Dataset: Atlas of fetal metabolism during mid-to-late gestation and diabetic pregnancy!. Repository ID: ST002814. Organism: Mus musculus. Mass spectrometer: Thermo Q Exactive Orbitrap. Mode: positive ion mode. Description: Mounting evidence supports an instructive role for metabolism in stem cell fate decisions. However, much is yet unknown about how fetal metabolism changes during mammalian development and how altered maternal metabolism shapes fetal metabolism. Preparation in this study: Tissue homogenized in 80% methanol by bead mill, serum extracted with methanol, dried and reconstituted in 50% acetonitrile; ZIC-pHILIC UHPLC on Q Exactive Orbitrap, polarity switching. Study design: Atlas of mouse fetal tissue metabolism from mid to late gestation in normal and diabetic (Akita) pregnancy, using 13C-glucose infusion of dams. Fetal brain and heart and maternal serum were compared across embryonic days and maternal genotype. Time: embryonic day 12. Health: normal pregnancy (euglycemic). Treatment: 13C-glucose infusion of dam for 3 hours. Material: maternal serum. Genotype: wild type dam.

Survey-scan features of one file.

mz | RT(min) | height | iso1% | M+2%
172.9189 | 17.25 | 4.1e4 | - | -
232.0394 | 17.25 | 3.5e4 | - | -
89.0688 | 17.31 | 6.5e4 | - | -
157.9790 | 17.36 | 1.3e4 | - | -
106.0863 | 17.36 | 1.1e4 | - | -
212.1267 | 17.59 | 2.3e4 | - | -
117.0658 | 17.59 | 5.3e3 | - | -
218.1020 | 17.59 | 5.1e3 | - | -
650.7129 | 17.59 | 4.9e3 | - | -
95.0606 | 17.59 | 4.6e3 | - | -
432.2359 | 17.59 | 4.5e3 | - | -
242.8837 | 17.59 | 4.5e3 | - | -
177.0854 | 17.59 | 4.0e3 | - | -
320.8354 | 17.66 | 1.5e4 | - | -
630.7308 | 17.66 | 5.4e3 | - | -
119.0895 | 17.72 | 2.5e4 | - | -
238.8903 | 17.72 | 2.3e4 | - | -
612.7582 | 17.72 | 8.8e3 | - | -
282.8797 | 17.72 | 7.4e3 | - | -
592.7745 | 17.72 | 6.8e3 | - | -
277.1979 | 17.72 | 6.8e3 | - | -
332.8407 | 17.72 | 6.5e3 | - | -
360.8278 | 17.72 | 6.2e3 | - | -
712.7138 | 17.72 | 6.1e3 | - | -
250.8960 | 17.72 | 6.0e3 | - | -
212.9111 | 17.72 | 5.2e3 | - | -
294.8847 | 17.72 | 4.7e3 | - | -
215.1569 | 17.72 | 3.5e3 | - | -
366.8203 | 17.78 | 2.3e4 | - | -
208.9381 | 17.78 | 1.3e4 | - | -
574.8023 | 17.78 | 1.2e4 | - | -
268.8626 | 17.78 | 1.1e4 | - | -
372.8283 | 17.78 | 8.4e3 | - | -
516.8414 | 17.78 | 8.3e3 | - | -
490.8206 | 17.78 | 7.8e3 | - | -
304.8615 | 17.78 | 7.7e3 | - | -
450.8024 | 17.78 | 6.0e3 | - | -
596.7844 | 17.78 | 5.9e3 | - | -
368.8181 | 17.78 | 5.9e3 | - | -
118.1203 | 17.78 | 5.8e3 | - | -
338.8492 | 17.78 | 5.4e3 | - | -
371.9877 | 17.78 | 5.4e3 | - | -
512.8027 | 17.78 | 5.1e3 | - | -
344.8532 | 17.78 | 5.0e3 | - | -
234.8330 | 17.78 | 4.6e3 | - | -
351.1299 | 17.78 | 4.6e3 | - | -
151.0861 | 17.78 | 3.9e3 | - | -
266.8646 | 17.84 | 7.2e4 | - | -
328.8644 | 17.84 | 3.5e4 | - | -
156.9450 | 17.84 | 3.1e4 | - | -
212.1740 | 17.84 | 2.9e4 | - | -
350.8465 | 17.84 | 2.1e4 | - | -
196.8773 | 17.84 | 1.7e4 | - | -
412.8466 | 17.84 | 1.4e4 | - | -
394.8444 | 17.84 | 1.4e4 | - | -
290.8830 | 17.84 | 1.3e4 | - | -
200.9349 | 17.84 | 1.1e4 | - | -
316.8673 | 17.84 | 9.7e3 | - | -
196.9373 | 17.84 | 8.2e3 | - | -
390.8643 | 17.84 | 8.2e3 | - | -
244.9242 | 17.84 | 7.7e3 | - | -
212.9401 | 17.84 | 7.3e3 | - | -
152.9719 | 17.84 | 6.2e3 | - | -
218.8591 | 17.84 | 6.2e3 | - | -
372.8614 | 17.84 | 6.0e3 | - | -
398.8144 | 17.84 | 6.0e3 | - | -
144.9732 | 17.84 | 5.8e3 | - | -
258.8514 | 17.84 | 5.6e3 | - | -
268.9012 | 17.84 | 5.2e3 | - | -
293.0964 | 17.84 | 4.8e3 | - | -
434.8283 | 17.84 | 4.7e3 | - | -
101.0711 | 17.84 | 4.6e3 | - | -
222.9166 | 17.90 | 1.9e4 | - | -
234.9220 | 17.90 | 1.5e4 | - | -
211.9564 | 17.90 | 1.3e4 | - | -
228.9091 | 17.90 | 9.9e3 | - | -
266.9060 | 17.90 | 9.0e3 | - | -
278.9111 | 17.90 | 8.8e3 | - | -
558.8283 | 17.90 | 7.8e3 | - | -
344.8821 | 17.90 | 5.8e3 | - | -
236.8696 | 17.90 | 5.3e3 | - | -
144.9461 | 17.90 | 5.1e3 | - | -
184.9195 | 17.96 | 1.6e5 | - | -
212.0903 | 17.96 | 5.2e4 | - | -
250.8906 | 17.96 | 4.6e4 | - | -
212.0589 | 17.96 | 2.5e4 | - | -
312.8906 | 17.96 | 2.3e4 | - | -
272.0318 | 17.96 | 1.8e4 | - | -
290.9088 | 17.96 | 1.1e4 | - | -
500.8676 | 17.96 | 9.6e3 | - | -
228.0059 | 17.96 | 8.3e3 | - | -
356.0136 | 17.96 | 7.4e3 | - | -
300.8937 | 17.96 | 6.9e3 | - | -
312.0242 | 17.96 | 5.9e3 | - | -
242.8773 | 17.96 | 5.8e3 | - | -
374.8906 | 17.96 | 5.7e3 | - | -
145.9304 | 17.96 | 5.6e3 | - | -
356.8547 | 17.96 | 5.4e3 | - | -
202.8854 | 17.96 | 5.2e3 | - | -
476.7922 | 17.96 | 4.9e3 | - | -
406.8498 | 17.96 | 3.6e3 | - | -
212.0112 | 18.02 | 2.8e4 | - | -
180.9034 | 18.02 | 2.6e4 | - | -
356.8880 | 18.02 | 1.6e4 | - | -
312.8987 | 18.02 | 1.5e4 | - | -
175.1184 | 18.02 | 1.4e4 | - | -
334.8726 | 18.02 | 1.3e4 | - | -
235.9559 | 18.02 | 9.4e3 | - | -
396.8725 | 18.02 | 8.8e3 | - | -
228.1951 | 18.02 | 8.8e3 | - | -
322.9014 | 18.02 | 6.4e3 | - | -
144.8805 | 18.02 | 5.3e3 | - | -
118.0502 | 18.02 | 5.1e3 | - | -
117.1386 | 18.02 | 5.0e3 | - | -
144.9083 | 18.02 | 4.7e3 | - | -
377.9954 | 18.02 | 4.6e3 | - | -
175.9692 | 18.02 | 4.2e3 | - | -
224.0616 | 18.02 | 4.2e3 | - | -
282.8874 | 18.02 | 3.9e3 | - | -
211.0667 | 18.02 | 3.7e3 | - | -
218.0417 | 18.08 | 1.4e4 | - | -
220.8956 | 18.08 | 7.5e3 | - | -
542.8545 | 18.08 | 4.0e3 | - | -
142.0261 | 18.14 | 2.1e4 | - | -
454.8115 | 18.14 | 9.4e3 | - | -
362.0215 | 18.14 | 4.6e3 | - | -
182.9484 | 18.14 | 4.4e3 | - | -
378.8720 | 18.20 | 1.7e4 | - | -
296.9167 | 18.20 | 1.4e4 | - | -
484.8931 | 18.20 | 6.0e3 | - | -
238.1789 | 18.20 | 5.1e3 | - | -
358.9169 | 18.20 | 5.1e3 | - | -
538.7953 | 18.20 | 4.8e3 | - | -
400.8542 | 18.20 | 3.8e3 | - | -
258.8800 | 18.20 | 3.8e3 | - | -
128.9532 | 18.26 | 1.6e5 | - | -
212.0617 | 18.26 | 2.6e4 | - | -
158.9215 | 18.26 | 1.7e4 | - | -
206.9428 | 18.26 | 1.3e4 | - | -
144.0651 | 18.26 | 1.3e4 | - | -
274.9092 | 18.26 | 7.1e3 | - | -
318.8992 | 18.26 | 6.9e3 | - | -
544.8014 | 18.26 | 6.1e3 | - | -
147.0759 | 18.26 | 5.7e3 | - | -
210.0713 | 18.26 | 4.9e3 | - | -
478.8290 | 18.26 | 4.6e3 | - | -
219.0259 | 18.26 | 4.4e3 | - | -
560.7751 | 18.26 | 4.2e3 | - | -
198.1230 | 18.26 | 4.1e3 | - | -
216.1590 | 18.26 | 3.7e3 | - | -
168.9455 | 18.32 | 9.4e4 | - | -
184.9607 | 18.32 | 1.1e4 | - | -
290.9168 | 18.32 | 1.0e4 | - | -
212.1368 | 18.32 | 9.1e3 | - | -
460.8181 | 18.32 | 5.5e3 | - | -
380.8970 | 18.32 | 5.0e3 | - | -
236.8982 | 18.32 | 4.4e3 | - | -
159.1013 | 18.32 | 4.3e3 | - | -
250.9322 | 18.38 | 7.6e3 | - | -
212.1154 | 18.38 | 6.6e3 | - | -
540.8290 | 18.38 | 5.7e3 | - | -
164.9295 | 18.44 | 2.5e4 | - | -
234.9168 | 18.44 | 2.4e4 | - | -
434.8652 | 18.44 | 1.7e4 | - | -
367.9097 | 18.44 | 1.2e4 | - | -
274.9351 | 18.44 | 8.8e3 | - | -
112.0757 | 18.44 | 4.5e3 | - | -
226.9034 | 18.44 | 4.0e3 | - | -
212.1255 | 18.50 | 2.2e4 | - | -
438.8374 | 18.50 | 1.9e4 | - | -
390.8754 | 18.50 | 1.8e4 | - | -
262.9370 | 18.50 | 1.1e4 | - | -
528.8267 | 18.50 | 4.1e3 | - | -
440.8343 | 18.50 | 4.0e3 | - | -
289.9328 | 18.56 | 1.8e4 | - | -
522.8209 | 18.56 | 5.5e3 | - | -
99.0555 | 18.62 | 3.5e3 | - | -
142.9476 | 18.68 | 4.2e4 | - | -
362.8961 | 18.68 | 1.6e4 | - | -
228.9501 | 18.68 | 1.3e4 | - | -
186.9112 | 18.68 | 6.8e3 | - | -
172.1690 | 18.68 | 4.2e3 | - | -
140.9710 | 18.74 | 3.8e4 | - | -
422.8622 | 18.74 | 1.9e4 | - | -
180.9634 | 18.74 | 8.7e3 | - | -
313.9324 | 18.74 | 6.4e3 | - | -
284.9191 | 18.74 | 5.4e3 | - | -
163.0530 | 18.74 | 4.0e3 | - | -
139.0750 | 18.74 | 3.9e3 | - | -
315.1478 | 18.74 | 3.5e3 | - | -
218.9479 | 18.80 | 2.9e4 | - | -
406.8857 | 18.92 | 1.2e4 | - | -
394.8728 | 18.92 | 5.1e3 | - | -
168.0957 | 18.92 | 3.7e3 | - | -
212.1739 | 18.99 | 2.6e4 | - | -
462.8551 | 19.05 | 5.8e3 | - | -
100.0394 | 19.05 | 3.9e3 | - | -
91.0539 | 19.05 | 3.9e3 | - | -
400.8545 | 19.05 | 3.8e3 | - | -
236.1116 | 19.05 | 3.6e3 | - | -
